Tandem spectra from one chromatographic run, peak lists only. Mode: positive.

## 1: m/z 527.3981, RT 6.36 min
227.2001(100);509.3689(16);228.2034(15);
527.3976(5);510.3715(4)

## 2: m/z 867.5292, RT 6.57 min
867.5280(100);865.5436(15);227.2027(15);
864.5513(10);863.5347(9);228.2017(6);
89.0590(6);325.2700(5);865.4427(4);
487.2981(4);864.6261(4);133.0844(4);
627.3524(4);709.0217(3)

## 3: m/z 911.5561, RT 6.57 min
909.4448(100);911.5547(67);907.5958(15);
227.1984(13);909.5518(13);228.2054(12);
133.0870(10);609.3461(9);908.5476(9);
549.3145(9);789.4068(9);907.5533(8);
849.4218(8);325.2682(8)

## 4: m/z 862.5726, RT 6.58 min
227.1992(100);862.5729(46);228.2024(21);
89.0586(11);859.5103(8);859.5590(7);
766.5433(6);205.1057(6);765.5685(6);
858.5170(5);559.3259(5);765.5349(5);
323.1611(4);822.5276(4)

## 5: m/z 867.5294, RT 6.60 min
867.5295(100);227.1994(21);865.5516(17);
863.5765(13);228.2027(11);89.0590(6);
133.0873(6);864.5220(6);864.5822(6);
864.4632(5);177.1099(5);307.2628(4);
305.2464(4);171.1344(4)

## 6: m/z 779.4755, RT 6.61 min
779.4773(100);777.4893(12);775.5148(10);
227.1992(8);776.5081(7);228.2030(4);
133.0845(3);325.2806(3);733.4678(2);
89.0584(2);177.1114(2);601.3259(1);
723.3907(1);229.2012(1)

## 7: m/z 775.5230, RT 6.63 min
227.1996(100);775.5206(24);228.2038(14);
89.0581(6);253.2148(5)

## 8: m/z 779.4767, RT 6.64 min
779.4777(100);227.2006(13);775.5278(8);
777.4984(7);228.2034(5);776.4969(4);
325.2731(3);723.3915(1);133.0862(1);
777.4199(1);645.3532(1);733.4666(1);
765.5309(1);777.8698(1)

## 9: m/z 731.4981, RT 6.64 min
227.2001(100);731.4976(18);228.2035(16);
133.0862(4)

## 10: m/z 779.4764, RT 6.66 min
779.4764(100);777.4872(8);775.5283(7);
776.4964(7);325.2751(6);228.2040(6);
775.4898(6);227.2004(5);723.3961(2);
133.0844(2);765.5501(2);89.0582(1);
733.4850(1);326.2806(1)

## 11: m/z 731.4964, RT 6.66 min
227.2001(100);731.4973(28);228.2029(20);
133.0857(6)

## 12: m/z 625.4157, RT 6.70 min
622.0286(100);227.1998(65);623.0319(27);
540.0056(10);228.2016(9);245.9377(6);
558.0123(5);325.2718(5);477.9879(5);
287.9489(5);247.9314(4)

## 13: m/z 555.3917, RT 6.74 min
227.2002(100);555.3904(19);228.2030(18);
255.2311(13);553.2972(8);133.0853(6);
509.3673(5)

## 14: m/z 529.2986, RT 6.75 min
529.2988(100);255.2304(52);457.2770(13);
256.2340(11);89.0597(8);133.0849(7);
231.2099(5);509.4044(3);522.3402(3);
522.8472(3);275.1086(3);177.1097(3);
303.1004(3);458.2802(3)

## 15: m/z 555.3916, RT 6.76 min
227.2003(100);555.3943(18);228.2035(14);
255.2312(12)

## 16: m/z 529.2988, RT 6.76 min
529.2983(100);255.2307(62);256.2364(12);
457.2741(9);89.0574(7);133.0865(5);
522.3401(4);522.8425(4);303.0999(4);
458.2852(4);231.2081(3)

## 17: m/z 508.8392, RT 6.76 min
227.2003(100);255.2316(75);228.2030(14);
256.2346(13);177.1125(10);89.0601(9);
133.0856(7);507.2914(4)

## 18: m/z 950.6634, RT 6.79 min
255.2314(100);950.6644(47);256.2335(16);
133.0843(9);89.0594(6);177.1115(5)

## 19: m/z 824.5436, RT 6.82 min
824.5441(100);255.2318(3);256.2343(2);
820.5923(2);595.3302(2)

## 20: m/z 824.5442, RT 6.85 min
824.5439(100);255.2305(3);256.2339(3);
820.5916(3);595.3303(2)

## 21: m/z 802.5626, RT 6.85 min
255.2313(100);256.2350(17);133.0848(8);
802.5609(8);89.0591(6);177.1114(5)

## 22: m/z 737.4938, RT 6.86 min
735.4879(100);737.4941(11)

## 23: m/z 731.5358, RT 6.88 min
255.2314(100);731.5358(21);256.2349(17);
713.5034(7);133.0855(6);89.0592(6)

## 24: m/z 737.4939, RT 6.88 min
735.4877(100);737.4942(11)

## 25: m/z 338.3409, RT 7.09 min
338.3438(100);321.3188(58);297.2862(42);
155.1460(37);138.0283(32);183.1784(32);
239.0834(28);178.9965(27);114.0904(26);
83.0807(22);179.0664(20);109.0990(19);
121.0996(16);279.2709(16)

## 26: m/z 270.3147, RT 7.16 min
270.3130(100);85.1034(7);84.0739(6);
95.0860(5);189.1101(5);233.2312(5);
197.0587(5);202.1081(4);228.2281(4)

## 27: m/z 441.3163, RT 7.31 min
441.3203(100);227.2144(14);261.2566(11);
279.2683(11);151.1451(11);438.2956(8);
320.3171(8);199.1325(8);205.1876(7);
292.8016(7);109.1001(7);123.1147(7);
381.2992(7);438.5059(7)

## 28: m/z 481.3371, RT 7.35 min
283.2619(100);89.0587(18);284.2660(15);
133.0839(14);177.1115(12);479.3349(8)

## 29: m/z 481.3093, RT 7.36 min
481.3066(100);283.2628(97);133.0852(22);
284.2663(21);89.0591(20);177.1114(12);
239.2361(4);221.1379(4);479.3300(4)

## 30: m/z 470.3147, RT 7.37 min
283.2625(100);284.2636(19);239.2357(9);
470.3103(7);89.0602(6);177.1109(5);
95.0819(4);221.1386(4)

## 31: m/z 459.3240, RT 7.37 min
283.2626(100);133.0853(24);284.2646(19);
457.3494(16);89.0587(15);177.1104(13);
221.1380(7)

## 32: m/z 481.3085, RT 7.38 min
481.3073(100);283.2623(84);133.0850(19);
89.0590(19);284.2672(16);177.1119(11);
221.1395(4);239.2373(4);87.0440(3)

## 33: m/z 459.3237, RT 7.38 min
283.2626(100);133.0858(32);89.0590(28);
284.2658(27);457.3481(12);177.1113(12);
239.2373(8);221.1357(5)

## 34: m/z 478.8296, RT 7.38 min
283.2632(100);284.2676(15);89.0592(14);
133.0838(10);177.1120(7)

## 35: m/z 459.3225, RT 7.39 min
283.2625(100);89.0589(24);133.0851(22);
284.2666(22);177.1121(12);457.3513(6);
221.1358(4)

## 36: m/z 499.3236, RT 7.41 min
499.3256(100);283.2631(28);261.2579(5);
133.0850(5);497.3441(3);239.2344(3);
492.3269(3);284.2713(3);89.0582(3);
441.3139(2);496.3099(2);95.0857(2);
117.0890(2);227.1986(2)

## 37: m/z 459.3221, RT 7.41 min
283.2622(100);133.0858(34);89.0592(27);
177.1113(17);284.2658(17);285.2709(5);
221.1361(5);239.2349(4)

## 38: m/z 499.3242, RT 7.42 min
499.3244(100);283.2615(15);109.0997(3);
89.0575(3);496.3145(3);321.2756(3);
255.2341(2);284.2694(2);166.0911(2);
205.2020(2);497.3391(2);199.1195(2);
227.1958(2);381.2996(1)

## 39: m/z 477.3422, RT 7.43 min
255.2308(100);283.2638(18);256.2365(16);
89.0592(7);284.2656(6)

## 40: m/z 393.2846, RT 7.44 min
283.2631(100);89.0618(40);133.0897(32);
284.2640(23);239.2416(22);80.0559(13);
95.0901(10);149.0247(10);90.0634(9);
177.1089(8);327.2072(8);79.0505(8);
335.8600(8);87.0407(8)

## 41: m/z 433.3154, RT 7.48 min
255.2318(100);256.2363(21);283.2650(14);
85.0988(5);165.1669(4);147.1199(4);
95.0840(4);405.3204(4)

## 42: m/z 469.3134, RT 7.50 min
469.3148(100);309.2799(14);133.0889(5);
123.1193(4);283.2666(3);89.0620(2);
259.0946(2);371.2338(2);467.5252(2);
155.1009(2);247.2420(2);392.7584(2);
107.0823(2);127.0734(2)

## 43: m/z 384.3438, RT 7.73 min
338.3422(100);321.3080(14);239.0957(11);
254.2563(11);303.2932(10);114.0890(10);
339.3459(10);240.2313(9);95.0812(9);
222.2232(9);117.0747(8);163.1493(8);
109.0991(7);171.0795(7)

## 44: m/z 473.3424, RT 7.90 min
311.2931(100);171.1371(39);89.0600(26);
283.2616(23);133.0856(22);227.2017(21);
199.1688(21);312.2969(18);177.1093(6);
175.1013(5);102.0671(5);221.1251(5);
109.0997(5);117.0908(4)

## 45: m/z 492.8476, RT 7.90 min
311.2943(100);133.0857(19);89.0590(16);
312.2986(15);177.1122(15);297.2788(10);
221.1341(6);227.2006(5);87.0429(4)

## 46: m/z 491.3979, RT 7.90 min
311.2951(100);89.0591(29);297.2778(27);
133.0868(21);312.2968(15);171.1387(8);
95.0838(7);177.1126(6);199.1693(5);
298.2827(5)

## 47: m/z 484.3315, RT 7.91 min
311.2946(100);312.2966(25);133.0833(9);
267.2732(7);166.0870(6);313.2938(5);
188.1028(4);89.0610(4)

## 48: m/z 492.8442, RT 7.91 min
311.2941(100);133.0857(26);89.0590(19);
312.2977(15);177.1127(8);297.2797(5);
227.2013(4);267.2663(4)

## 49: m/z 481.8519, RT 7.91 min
311.2930(100);89.0599(19);312.2975(19);
133.0836(7);166.0897(5);177.1130(5);
480.2993(5);267.2685(5)

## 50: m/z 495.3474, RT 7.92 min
311.2943(100);133.0851(29);312.2973(23);
89.0603(18);177.1104(13);221.1366(4)

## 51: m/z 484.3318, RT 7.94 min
311.2942(100);312.2985(29);188.1045(9);
133.0850(8);85.0998(6);267.2672(6);
89.0587(5);177.1084(5);144.0770(4)

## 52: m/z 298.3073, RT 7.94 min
298.3112(100);256.2643(84);257.2659(16);
258.2767(11);116.1103(6);210.1815(5);
136.0576(5);282.2517(4);296.2935(4);
238.2705(4)

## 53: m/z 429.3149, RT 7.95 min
311.2950(100);133.0840(61);312.2990(41);
171.1360(37);89.0584(30);177.1108(21);
155.0995(16);313.3008(11);227.1987(10);
261.8020(8);268.2703(8);181.1259(7);
97.0973(7);175.0953(7)

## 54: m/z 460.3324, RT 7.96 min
311.2924(100);312.2992(30);283.2646(24);
89.0584(16);133.0841(13);85.1021(11);
166.0869(10);227.1994(7);81.0713(6);
284.2686(6);210.1183(6);177.1095(6);
169.2002(5);267.2699(5)

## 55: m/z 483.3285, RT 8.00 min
483.3315(100);311.2932(69);185.1360(17);
312.3134(16);89.0566(15);463.4029(11);
255.2371(11);481.2593(10);445.3113(8);
232.1846(7);481.3462(7);444.6752(6);
267.2664(6);430.7543(6)

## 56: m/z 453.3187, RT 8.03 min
453.3215(100);311.2943(14);312.2959(10);
451.3696(7);183.1873(6);255.2339(6);
117.0804(5);133.0845(5);279.1772(5);
305.0968(5);313.2997(5);451.2661(5);
335.2800(4);200.0163(4)

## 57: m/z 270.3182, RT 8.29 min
270.3145(100);109.0972(5);85.1010(4);
224.1998(4);228.2296(4);148.0746(4);
97.0994(3);216.1523(3)

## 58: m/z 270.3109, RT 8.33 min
85.0988(100);151.1104(45);215.2211(30);
141.1595(28);131.9545(24)

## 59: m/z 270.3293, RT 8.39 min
229.1068(100);151.1248(94);88.8651(68);
230.0932(56)

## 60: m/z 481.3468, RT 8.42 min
481.3481(100);313.2702(8);99.0830(8);
466.3392(8);227.1732(7);284.2655(7);
103.0369(6);283.2661(6);423.3449(5);
478.3041(5);203.1854(5);228.1868(4);
461.3811(4)

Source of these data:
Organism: Homo sapiens
Acquired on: maXis impact HD
Material: stool (fecal swab)
Method: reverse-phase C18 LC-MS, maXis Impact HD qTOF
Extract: 90% ethanol-water
Project: American Gut Phase 1 - Metabolomics
Keywords: human, stool, fecal, metabolome
